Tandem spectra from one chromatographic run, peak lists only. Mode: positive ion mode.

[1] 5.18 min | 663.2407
663.2416 100
622.0283 34
425.1573 27
426.1635 10
661.2327 9
159.0413 7
349.1984 5
483.1684 3
424.1455 3
202.0589 3
623.0283 2
331.1821 2
131.0480 2
427.1572 2

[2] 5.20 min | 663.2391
663.2417 100
622.0302 36
425.1566 36
426.1613 10
661.2269 5
202.0581 5
424.1453 4
323.1259 3
159.0428 3
483.1547 3
540.0101 3
137.0615 3
623.0306 3
337.0961 2

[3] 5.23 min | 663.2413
663.2424 100
425.1573 44
622.0294 38
426.1611 8
159.0426 7
323.1234 5
661.2253 4
202.0570 4
204.0789 3
291.1000 3
337.0997 3
483.1602 3
383.1539 3
161.0604 2

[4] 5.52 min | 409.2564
409.2561 100
407.2347 11

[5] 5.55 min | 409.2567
409.2576 100
407.2400 17

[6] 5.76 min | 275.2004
256.2629 100
230.2491 40
106.0866 32
257.2670 27

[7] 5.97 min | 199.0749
128.0617 100
184.0518 70
156.0584 63
141.0696 22
199.0744 21
115.0531 19
185.0552 7
155.0528 6
157.0645 6
116.0563 5
171.0824 5
139.0551 4
140.0600 4
129.0614 4

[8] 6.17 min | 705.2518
163.0752 100
323.1277 77
705.2518 71
161.0597 55
131.0494 51
383.1493 45
461.1798 34
179.0716 33
645.2317 32
291.1013 25
324.1314 18
646.2328 14
199.0754 13
164.0786 12

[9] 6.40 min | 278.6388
184.0725 100
124.9993 93
136.9316 61
172.9517 52
154.9428 49
240.0977 41
190.9628 38
216.9806 37
86.0973 34
180.9600 29
228.9785 27
198.9657 25
131.0005 21
181.0250 21

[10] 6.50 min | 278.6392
184.0728 100
104.1067 48
216.9801 35
198.9685 23
154.9401 23
136.9302 22
172.9528 21
131.0009 20
190.9632 20
149.0113 19
124.9999 18
228.9783 15
180.9570 15
112.9911 15

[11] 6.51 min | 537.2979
481.2320 100
104.1071 44
482.2339 17
146.9821 16
335.2567 15
500.3138 13
471.1819 10
335.1888 7
86.0970 6
537.2943 6
184.0723 5
507.7590 4
317.1789 4
472.1858 4

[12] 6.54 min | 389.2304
389.2315 100
132.0651 7
219.0173 4

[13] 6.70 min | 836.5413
542.3220 100
483.2487 44
543.3260 30
146.9814 14
484.2512 9
337.2743 7
544.3268 5
485.2539 2

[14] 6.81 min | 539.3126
483.2481 100
104.1070 42
484.2519 16
337.2732 15
146.9815 14
502.3279 12
539.3120 10
473.1967 9
337.2050 6
184.0730 5
509.7762 5
86.0968 4
503.3332 4
240.1001 3

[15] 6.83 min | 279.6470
184.0737 100
104.1080 42
198.9662 34
216.9773 31
124.9989 28
149.0123 28
172.9534 26
112.9913 26
228.9794 23
131.0022 23
180.9582 23
136.9299 21
154.9410 20
86.0965 16

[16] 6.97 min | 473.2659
433.2335 100
313.2736 61
449.1985 29
308.9446 23
467.2047 22
195.0028 16
434.2341 15
415.2219 12
314.2736 12
121.1036 8
364.9719 8
160.0760 7
326.9540 7
228.9749 7

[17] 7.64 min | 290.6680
184.0717 100
104.1062 62
216.9763 42
149.0128 32
180.9549 30
131.0011 29
125.0009 27
190.9631 23
228.9774 20
198.9691 19
167.0453 17
226.0167 16
154.9455 16
112.9908 16

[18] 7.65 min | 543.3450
487.2801 100
104.1070 35
541.3689 23
341.3057 20
488.2832 16
146.9820 12
506.3614 9
543.3457 9
513.8074 5
184.0720 4
86.0964 4
342.3083 4
514.3036 3
477.2282 3

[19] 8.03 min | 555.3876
369.3371 100
555.3873 94
370.3411 23
382.3330 5
371.3485 4
173.0204 3
271.3230 2

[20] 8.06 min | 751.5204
751.5175 100
184.0741 5
749.4876 2
247.2027 2
748.4716 2
577.5179 2
579.5397 2
161.0781 2

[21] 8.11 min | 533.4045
531.3866 100
423.3451 13
441.3580 11
424.3491 5
515.3913 5
385.3328 5
321.3167 4
442.3598 4
349.3111 4

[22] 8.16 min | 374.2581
337.2043 100
149.0112 30
131.0015 25
338.2100 21
319.1951 16
355.2148 14
167.0231 13
245.2253 8
95.0849 8
263.2365 8
356.2121 6
151.1496 6
197.1216 6
123.1169 5

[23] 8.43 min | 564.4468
293.1867 100
455.3723 72
437.3631 63
529.4083 34
184.0728 34
293.6894 32
399.3453 26
438.3643 21
456.3765 21
363.3238 14
530.4147 13
511.3329 11
335.3304 8
455.2998 7

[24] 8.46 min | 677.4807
677.4824 100
675.4315 21
184.0722 5
577.5175 3
313.2680 2
353.2669 2
603.3646 2
231.1493 2
351.2553 2

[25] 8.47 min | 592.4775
589.4277 100
590.4335 51
411.3650 8
412.3748 2

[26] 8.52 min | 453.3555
453.3548 100
160.0769 44
109.1027 15

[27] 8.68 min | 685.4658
685.4648 100
683.4497 52
140.0683 12
682.4398 10
407.2369 8
351.2191 4
352.2207 4
391.2446 4
682.4927 4

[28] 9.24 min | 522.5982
522.5975 100
270.3129 2
184.0741 2
463.3040 1
441.3937 1
365.1048 1

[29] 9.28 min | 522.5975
522.5974 100
184.0736 3
270.3166 1
441.3939 1

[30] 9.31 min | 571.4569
569.4022 100
571.4557 12
251.0661 8
483.4056 7
405.3710 7
441.3954 7
185.0986 6
465.3972 6
497.4210 6
569.3317 5
557.4429 4
275.2009 4
149.1316 4
123.1165 4

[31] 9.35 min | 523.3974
523.3973 100
270.3196 1

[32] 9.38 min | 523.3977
523.3976 100
184.0737 1
270.3142 1
521.4109 1

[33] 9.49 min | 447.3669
447.3666 100
194.0809 56
176.0715 47
161.0476 24
151.0407 14
177.0764 13
428.3517 13
162.0549 12
150.0542 10
195.0866 8
137.0583 6

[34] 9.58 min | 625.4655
622.0288 100
623.0314 25
540.0060 11
477.9897 5
625.4647 5
558.0157 4
475.9946 3
393.9702 2
455.9887 2
541.0085 2

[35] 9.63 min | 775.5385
184.0733 100
335.2581 33
595.4727 12
756.5546 9
336.2605 8
261.2202 7
185.0762 6
613.4854 6
757.5563 5
337.2703 4
147.1160 3
135.1162 3
259.2034 2
614.4853 2

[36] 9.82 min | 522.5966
522.5967 100
270.3122 2
184.0759 1

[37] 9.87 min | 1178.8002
184.0730 100
800.5205 66
778.5399 44
801.5230 33
779.5400 22
741.4490 18
617.4539 11
146.9819 8
802.5291 8
742.4500 7
780.5405 7
185.0751 6
618.4563 4
595.4728 4

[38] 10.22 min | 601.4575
219.0753 100
191.0818 71
237.0860 56
175.0867 46
235.0699 39
173.0698 33
598.4843 28
174.0578 22
217.0616 17
599.4429 17
220.0780 16
146.0601 14
304.2628 11
238.0891 10

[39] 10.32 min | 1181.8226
184.0732 100
802.5343 70
780.5534 53
803.5392 31
781.5585 21
743.4629 17
619.4708 15
804.5400 10
744.4648 8
146.9810 6
782.5580 6
620.4735 5
185.0766 4
597.4871 3

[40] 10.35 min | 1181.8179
184.0733 100
802.5370 67
780.5535 46
803.5404 29
781.5594 24
743.4606 16
619.4703 11
146.9817 8
804.5453 8
744.4680 6
620.4750 6
185.0756 5
782.5624 4
597.4891 3

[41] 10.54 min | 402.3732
402.3738 100
150.0904 90
132.0821 13
151.0968 13
133.0753 8
105.0682 4
135.0774 4

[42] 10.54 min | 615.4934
219.0778 100
191.0813 66
237.0870 61
615.4987 46
175.0866 42
613.4791 28
174.0569 24
235.0705 23
335.2592 22
173.0703 20
220.0799 15
337.2744 15
263.2362 12
146.0588 11

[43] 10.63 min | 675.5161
675.5176 100
673.5021 13
335.2176 10
391.2481 5
184.0715 4
672.5073 2
336.2242 2
333.2060 2
341.3097 1
576.5032 1
177.0551 1

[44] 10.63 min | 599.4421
235.0718 100
217.0609 33
173.0697 21
599.4493 20
199.0493 16
236.0768 10
173.1337 9
322.2746 6
502.4527 6
218.0597 4
412.3671 4
597.4369 4
596.3812 4
189.0653 4

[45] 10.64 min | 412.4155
410.4710 100
395.3867 13
394.4048 12
412.4124 8
353.3407 5

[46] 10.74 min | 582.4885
304.2626 100
305.2673 23
203.0836 13
175.0853 12
262.2531 12
322.2756 11
562.5188 10
579.3521 9
280.2625 8
298.2743 7
221.0931 7
324.2913 6
310.3115 6
558.0207 6

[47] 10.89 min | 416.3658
151.0751 100
416.3658 26
191.1077 20
150.0670 19
152.0802 16
177.0919 5
205.1235 4
123.0804 3
164.0836 3
122.0729 2

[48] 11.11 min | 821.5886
821.5909 100
543.3651 16
544.3679 6
227.1226 5
184.0711 4
818.5446 4
521.3824 3
819.5563 3
617.4533 2
124.0873 2
133.1031 2
818.6437 2

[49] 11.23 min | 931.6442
931.6425 100
737.5029 4

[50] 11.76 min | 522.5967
522.5984 100
266.2845 2

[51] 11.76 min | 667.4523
667.4510 100
495.2639 7
497.2776 6
496.2666 5

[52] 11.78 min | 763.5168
101.0711 100
621.4850 20
164.0072 17
719.4618 12
599.5001 11
763.5085 8
622.4839 7
625.5191 6
120.9652 5
720.4619 4
59.0643 4
600.5054 4
623.4955 3
439.2200 3

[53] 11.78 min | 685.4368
685.4358 100
665.4669 1

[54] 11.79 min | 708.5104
607.3893 100
663.4534 96
551.3294 91
495.2671 60
664.4583 47
608.3961 44
552.3314 35
496.2681 21
439.2024 10
665.4550 10
609.3961 9
553.3372 6
497.2729 4
708.5053 4

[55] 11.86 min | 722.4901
685.4355 100
607.3920 42
551.3276 41
495.2652 37
686.4407 29
663.4542 29
608.3931 18
552.3333 15
664.4578 15
496.2682 12
439.2016 6
665.4622 4
609.3997 3
497.2742 3

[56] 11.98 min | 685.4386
685.4388 100
615.4974 36
616.4971 17
235.0694 13
683.4512 8
617.5035 6

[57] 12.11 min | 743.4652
599.4999 100
600.5092 63
148.9971 52
743.4635 51
617.4535 47
184.0744 38
618.4564 24
595.4716 21
601.5160 12
465.2433 9
263.2354 8
596.4789 8
167.0102 7
337.2700 6

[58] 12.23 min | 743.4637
599.5047 100
148.9970 74
617.4528 61
600.5094 54
743.4648 50
184.0719 47
595.4713 28
618.4582 25
465.2373 13
601.5148 12
466.2393 8
306.2834 8
596.4759 7
167.0065 6

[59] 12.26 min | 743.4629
599.5040 100
184.0725 54
148.9981 53
600.5069 41
743.4650 35
617.4553 30
618.4559 22
595.4734 13
601.5081 13
337.2743 9
465.2353 9
306.2827 9
121.1001 5
335.2688 4

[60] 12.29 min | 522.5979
522.5990 100
381.3278 8

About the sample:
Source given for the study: food metagenome
Acquired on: maXis
Preparation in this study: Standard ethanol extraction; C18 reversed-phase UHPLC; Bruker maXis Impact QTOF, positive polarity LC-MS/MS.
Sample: extract: ethanol; method: C18 RP-UHPLC, positive mode, maXis Impact
Data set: GFOP - Food - Plate11 grain nut
Keywords: Global FoodOmics, GFOP, food, grain, nut, metabolome
Repository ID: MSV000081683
